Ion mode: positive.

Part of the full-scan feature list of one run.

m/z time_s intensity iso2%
566.553 924 4.6e1 -
496.470 924 3.0e1 -
449.268 924 2.5e1 -
642.592 924 2.1e1 -
587.520 924 1.7e1 -
523.494 924 1.7e1 -
531.265 924 1.6e1 -
656.602 924 1.6e1 -
144.980 924 5.7e1 -
580.569 924 4.7e1 -
142.989 924 4.2e1 -
638.647 924 2.5e1 -
644.604 924 2.3e1 -
518.469 924 1.7e1 -
167.989 924 1.5e1 -
243.882 925 7.4e1 -
508.485 925 4.0e1 -
604.572 925 3.8e1 -
593.574 925 2.6e1 -
660.625 925 2.5e1 -
647.611 925 2.2e1 -
524.508 925 5.0e1 -
536.503 925 4.3e1 -
146.980 925 3.1e1 -
623.616 925 2.3e1 -
424.361 925 1.8e1 -
243.886 926 7.6e1 -
606.592 926 4.4e1 -
526.522 926 3.9e1 -
590.554 926 3.8e1 -
661.624 926 2.0e1 -
620.592 926 4.3e1 -
335.310 926 4.3e1 -
622.622 926 3.8e1 -
610.622 926 3.1e1 -
314.278 926 2.4e1 -
103.958 926 2.1e1 -
286.901 926 1.9e1 -
466.432 926 1.8e1 -
640.557 926 1.8e1 -
689.654 926 1.6e1 -
552.544 927 4.5e1 -
317.280 927 3.9e1 -
650.640 927 3.3e1 -
140.993 927 7.5e1 -
498.493 927 3.2e1 -
556.585 927 1.9e1 -
561.508 927 1.7e1 -
618.596 928 4.2e1 -
648.633 928 3.7e1 -
632.605 928 3.5e1 -
537.507 928 3.2e1 -
138.979 928 3.2e1 -
664.650 928 3.2e1 -
546.492 928 2.9e1 -
337.268 928 2.7e1 -
678.671 928 2.4e1 -
564.535 929 5.6e1 -
590.541 929 4.1e1 -
553.535 929 2.6e1 -
676.662 929 2.6e1 77
600.540 929 2.4e1 -
535.483 929 2.2e1 -
927.243 929 1.9e1 -
770.480 929 2.8e1 -
598.615 929 1.9e1 -
550.528 930 4.6e1 -
145.956 930 4.4e1 -
146.982 930 3.1e1 -
560.514 930 3.0e1 -
593.565 930 2.8e1 -
484.465 930 2.4e1 -
581.584 930 2.2e1 -
558.496 930 1.9e1 -
509.474 930 1.7e1 -
608.600 930 4.0e1 -
674.649 930 3.1e1 -
658.596 930 2.9e1 -
562.520 931 4.4e1 -
554.551 931 4.3e1 -
611.611 931 2.7e1 -
604.571 931 3.9e1 -
602.557 931 3.3e1 -
616.563 931 3.3e1 -
142.993 931 3.1e1 -
635.607 931 2.8e1 -
520.476 931 2.8e1 -
525.502 931 2.1e1 -
593.276 931 1.9e1 -
927.233 931 1.9e1 -
497.472 931 1.7e1 -
650.645 932 3.2e1 -
660.638 932 2.8e1 -
182.187 932 2.5e1 -
702.666 932 1.9e1 -
182.962 932 5.5e1 -
622.602 932 4.5e1 -
568.574 932 4.3e1 -
574.535 932 3.4e1 -
581.568 932 2.5e1 -
